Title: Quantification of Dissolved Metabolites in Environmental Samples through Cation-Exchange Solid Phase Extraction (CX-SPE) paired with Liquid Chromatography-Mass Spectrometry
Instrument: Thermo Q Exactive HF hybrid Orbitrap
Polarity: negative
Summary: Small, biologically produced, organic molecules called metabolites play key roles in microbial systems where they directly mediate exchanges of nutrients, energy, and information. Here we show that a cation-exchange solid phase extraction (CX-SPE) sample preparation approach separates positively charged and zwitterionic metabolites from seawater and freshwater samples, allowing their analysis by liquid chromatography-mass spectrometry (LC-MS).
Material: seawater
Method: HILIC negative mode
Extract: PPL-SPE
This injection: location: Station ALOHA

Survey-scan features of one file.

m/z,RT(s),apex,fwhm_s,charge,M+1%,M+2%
121.059,157,4.2e4,23,-,-,-
93.028,157,3.6e4,7,-,-,-
129.018,157,6.3e4,13,-,-,-
157.012,157,4.5e4,44,-,-,-
218.831,157,3.9e4,21,-,-,-
98.035,158,7.9e4,18,-,-,-
241.084,158,5.5e4,21,-,-,-
229.084,158,5.2e4,42,-,-,-
311.078,158,4.5e4,8,-,-,-
207.050,158,4.3e4,19,-,-,-
141.066,158,4.0e4,11,-,-,-
79.956,159,2.1e5,86,-,-,-
61.027,159,6.6e4,22,-,-,-
378.146,159,4.9e4,39,-,-,-
167.053,160,1.1e5,12,-,-,-
158.046,160,8.3e4,31,-,-,-
166.957,160,5.1e4,108,-,-,-
61.010,160,4.7e4,33,-,-,-
162.959,160,4.7e4,78,-,-,-
194.906,161,7.1e4,7,-,-,-
61.036,161,6.0e4,27,-,-,-
309.099,161,4.3e4,37,-,-,-
88.039,161,4.2e4,35,-,-,-
226.010,161,3.8e4,39,-,-,-
207.087,162,1.5e5,20,-,-,-
112.998,162,7.6e4,58,-,-,-
283.638,162,6.2e4,409,-,-,-
146.965,162,5.8e4,29,-,-,-
134.894,162,4.0e4,6,-,-,-
124.991,163,2.0e5,14,-,-,-
339.201,163,1.1e5,263,-,-,-
172.842,163,7.0e4,22,-,-,-
212.130,163,5.8e4,10,-,-,-
117.018,163,5.5e4,59,-,-,-
112.014,163,4.4e4,31,-,-,-
178.054,163,3.9e4,28,-,-,-
196.065,164,9.0e4,36,-,-,-
191.094,164,8.6e4,22,-,-,-
212.132,164,5.8e4,33,-,-,-
216.833,164,4.8e4,22,-,-,-
87.019,164,4.4e4,80,-,-,-
170.046,164,4.2e4,19,-,-,-
471.944,164,4.2e4,12,-,-,-
260.130,164,3.7e4,18,-,-,-
66.009,165,2.7e5,5,-,-,-
173.083,165,1.7e5,7,-,-,-
135.067,165,1.6e5,21,-,-,-
108.019,165,1.6e5,17,-,-,-
149.046,165,1.5e5,16,-,-,-
116.024,165,1.4e5,7,-,-,-
160.051,165,1.1e5,6,-,-,-
216.089,165,1.0e5,32,-,-,-
148.062,165,8.8e4,6,-,-,-
140.046,165,6.7e4,36,-,-,-
146.024,165,5.7e4,39,-,-,-
176.082,165,4.9e4,24,-,-,-
218.105,165,4.6e4,12,-,-,-
266.818,165,4.2e4,11,-,-,-
148.070,165,3.9e4,17,-,-,-
89.013,166,1.6e5,7,-,-,-
119.024,166,9.9e4,9,-,-,-
229.063,166,6.8e4,28,-,-,-
179.057,166,5.8e4,14,-,-,-
138.030,166,5.5e4,19,-,-,-
178.062,166,5.1e4,22,-,-,-
88.003,166,4.6e4,71,-,-,-
96.044,166,4.3e4,10,-,-,-
252.101,166,4.3e4,19,-,-,-
341.125,166,4.1e4,4,-,-,-
158.126,167,4.8e4,245,-,-,-
227.472,168,4.4e4,19,-,-,-
241.218,168,4.3e4,22,-,-,-
260.855,169,2.5e5,11,-,-,-
258.858,169,1.6e5,9,-,-,-
262.852,169,1.2e5,11,-,-,-
212.018,169,7.0e4,61,-,-,-
230.068,169,5.1e4,7,-,-,-
61.004,169,3.8e4,18,-,-,-
226.801,170,6.7e4,12,-,-,-
348.870,170,6.2e4,7,-,-,-
346.873,170,6.0e4,10,-,-,-
560.877,170,4.5e4,8,-,-,-
169.086,170,3.7e4,29,-,-,-
134.864,171,2.4e5,10,-,-,-
136.862,171,1.2e5,11,-,-,-
125.899,171,1.0e5,10,-,-,-
224.804,171,8.4e4,13,-,-,-
130.930,171,4.7e4,7,-,-,-
339.905,172,2.7e5,8,-,-,-
169.834,172,1.9e5,8,-,-,-
206.163,172,8.8e4,60,-,-,-
127.896,172,4.7e4,6,-,-,-
231.051,172,4.1e4,37,-,-,-
155.071,172,3.7e4,9,-,-,-
167.836,172,1.7e5,11,-,-,-
171.831,172,1.1e5,9,-,-,-
61.027,172,7.5e4,16,-,-,-
61.036,172,5.4e4,11,-,-,-
341.125,172,3.9e4,40,-,-,-
134.059,173,4.5e4,9,-,-,-
